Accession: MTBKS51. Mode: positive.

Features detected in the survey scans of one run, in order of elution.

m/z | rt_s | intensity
747.565 | 843 | 3.7e1
102.124 | 843 | 3.2e1
553.431 | 843 | 3.1e1
703.539 | 844 | 5.2e1
527.428 | 844 | 4.8e1
542.428 | 844 | 3.3e1
399.303 | 845 | 3.4e1
485.378 | 845 | 3.2e1
462.400 | 845 | 3.0e1
512.406 | 845 | 4.6e1
158.967 | 845 | 3.7e1
394.349 | 845 | 3.3e1
615.475 | 846 | 7.3e1
450.394 | 846 | 5.0e1
243.883 | 846 | 4.2e1
570.449 | 846 | 1.3e2
223.984 | 847 | 5.4e1
747.551 | 847 | 3.5e1
678.244 | 847 | 3.1e1
401.281 | 847 | 2.9e1
614.473 | 847 | 1.5e2
572.435 | 847 | 6.3e1
335.271 | 847 | 4.3e1
102.127 | 847 | 4.2e1
461.373 | 847 | 3.7e1
158.961 | 847 | 3.5e1
409.349 | 847 | 3.0e1
509.395 | 847 | 2.8e1
527.417 | 848 | 4.2e1
366.320 | 848 | 4.1e1
575.411 | 848 | 3.5e1
477.409 | 848 | 2.8e1
408.350 | 848 | 5.0e1
396.333 | 848 | 4.2e1
422.364 | 848 | 3.9e1
450.401 | 849 | 4.9e1
556.436 | 849 | 3.7e1
149.022 | 849 | 3.2e1
661.223 | 849 | 8.6e1
190.978 | 849 | 3.4e1
672.509 | 849 | 3.3e1
716.535 | 849 | 3.0e1
180.950 | 850 | 3.1e1
438.381 | 850 | 9.8e1
615.482 | 850 | 6.0e1
143.959 | 851 | 8.0e1
487.362 | 851 | 4.6e1
436.378 | 851 | 4.2e1
462.394 | 851 | 3.6e1
396.328 | 851 | 4.0e1
190.975 | 851 | 3.5e1
616.457 | 851 | 3.3e1
747.555 | 851 | 3.3e1
125.963 | 851 | 2.9e1
526.423 | 852 | 1.3e2
424.363 | 852 | 6.8e1
834.597 | 852 | 3.5e1
449.374 | 852 | 3.0e1
141.982 | 852 | 7.7e1
512.402 | 852 | 5.5e1
356.386 | 852 | 5.1e1
426.397 | 852 | 3.7e1
174.954 | 852 | 3.1e1
463.395 | 853 | 3.6e1
436.385 | 853 | 3.4e1
409.358 | 853 | 3.1e1
171.980 | 853 | 2.8e1
661.212 | 854 | 1.1e2
443.324 | 854 | 5.0e1
483.402 | 854 | 4.2e1
476.410 | 854 | 4.1e1
498.391 | 854 | 5.3e1
475.401 | 854 | 4.5e1
466.407 | 854 | 4.4e1
141.921 | 854 | 3.2e1
121.957 | 854 | 2.8e1
424.370 | 855 | 5.8e1
478.436 | 855 | 4.5e1
492.443 | 855 | 3.0e1
662.213 | 855 | 5.1e1
527.424 | 856 | 5.6e1
485.379 | 856 | 4.2e1
453.407 | 856 | 3.9e1
102.125 | 856 | 3.7e1
572.436 | 856 | 6.3e1
529.423 | 856 | 5.4e1
366.319 | 856 | 4.3e1
437.371 | 856 | 4.2e1
663.463 | 856 | 2.9e1
540.434 | 857 | 5.5e1
243.881 | 857 | 5.5e1
487.361 | 857 | 4.8e1
509.402 | 857 | 3.4e1
474.399 | 857 | 3.3e1
490.423 | 857 | 3.1e1
484.376 | 857 | 8.7e1
512.410 | 857 | 5.0e1
556.424 | 857 | 4.2e1
340.355 | 857 | 3.8e1
165.986 | 857 | 3.2e1
479.425 | 857 | 3.1e1
662.221 | 857 | 2.9e1
452.397 | 858 | 9.4e1
223.983 | 858 | 5.3e1
423.340 | 858 | 4.4e1
399.304 | 858 | 4.0e1
396.339 | 858 | 3.7e1
284.906 | 858 | 3.4e1
245.876 | 858 | 2.8e1
488.405 | 858 | 4.1e1
433.345 | 858 | 3.1e1
614.479 | 859 | 1.3e2
436.378 | 859 | 4.6e1
394.341 | 859 | 3.3e1
377.319 | 859 | 3.3e1
142.989 | 859 | 3.3e1
450.395 | 859 | 5.6e1
424.364 | 860 | 6.2e1
284.911 | 860 | 4.3e1
460.377 | 860 | 2.8e1
439.385 | 860 | 3.8e1
564.528 | 860 | 2.9e1
476.405 | 861 | 5.2e1
478.424 | 861 | 4.7e1
468.409 | 861 | 6.0e1
396.331 | 861 | 4.7e1
448.382 | 861 | 3.4e1
661.223 | 862 | 4.3e1
485.368 | 862 | 3.4e1
190.978 | 862 | 3.0e1
153.950 | 863 | 5.0e1
672.520 | 863 | 3.8e1
575.405 | 863 | 3.5e1
380.321 | 863 | 3.2e1
377.319 | 863 | 3.0e1
535.474 | 863 | 2.9e1
528.404 | 864 | 7.6e1
223.987 | 864 | 5.6e1
435.358 | 864 | 3.3e1
139.925 | 864 | 3.2e1
476.412 | 864 | 5.5e1
427.371 | 864 | 5.0e1
572.443 | 865 | 6.3e1
465.386 | 865 | 4.9e1
509.420 | 865 | 3.5e1
165.988 | 865 | 3.0e1
485.377 | 865 | 4.6e1
661.213 | 865 | 3.5e1
498.393 | 866 | 6.1e1
487.366 | 866 | 4.8e1
144.981 | 866 | 3.2e1
440.351 | 866 | 7.0e1
408.357 | 866 | 6.2e1
447.356 | 866 | 3.7e1
401.278 | 866 | 3.2e1
428.392 | 866 | 2.9e1
419.331 | 867 | 4.8e1
377.312 | 867 | 3.6e1
466.413 | 867 | 6.9e1
490.422 | 867 | 4.3e1
411.350 | 867 | 4.1e1
367.183 | 867 | 3.5e1
505.437 | 867 | 3.4e1
459.352 | 867 | 3.2e1
566.549 | 867 | 3.0e1
182.961 | 868 | 8.6e1
284.907 | 868 | 4.3e1
480.442 | 868 | 3.6e1
562.504 | 868 | 3.4e1
482.400 | 868 | 1.1e2
464.413 | 868 | 7.4e1
243.884 | 868 | 5.4e1
672.522 | 868 | 5.2e1
790.580 | 868 | 4.6e1
462.402 | 868 | 4.5e1
503.414 | 868 | 3.9e1
436.381 | 868 | 3.5e1
446.344 | 868 | 2.8e1
528.414 | 869 | 7.4e1
571.456 | 869 | 4.7e1
415.294 | 869 | 2.8e1
443.325 | 869 | 5.3e1
366.314 | 869 | 4.7e1
499.386 | 869 | 3.6e1
438.377 | 870 | 8.9e1
496.420 | 870 | 7.4e1
419.328 | 870 | 4.9e1
423.342 | 870 | 4.4e1
504.441 | 870 | 3.6e1
399.302 | 870 | 3.3e1
533.459 | 870 | 2.9e1
422.361 | 870 | 3.7e1
580.556 | 870 | 2.9e1
462.397 | 871 | 4.5e1
422.367 | 871 | 3.7e1
585.480 | 871 | 2.9e1
452.395 | 871 | 9.9e1
478.428 | 871 | 8.3e1
186.977 | 871 | 7.6e1
531.431 | 871 | 5.0e1
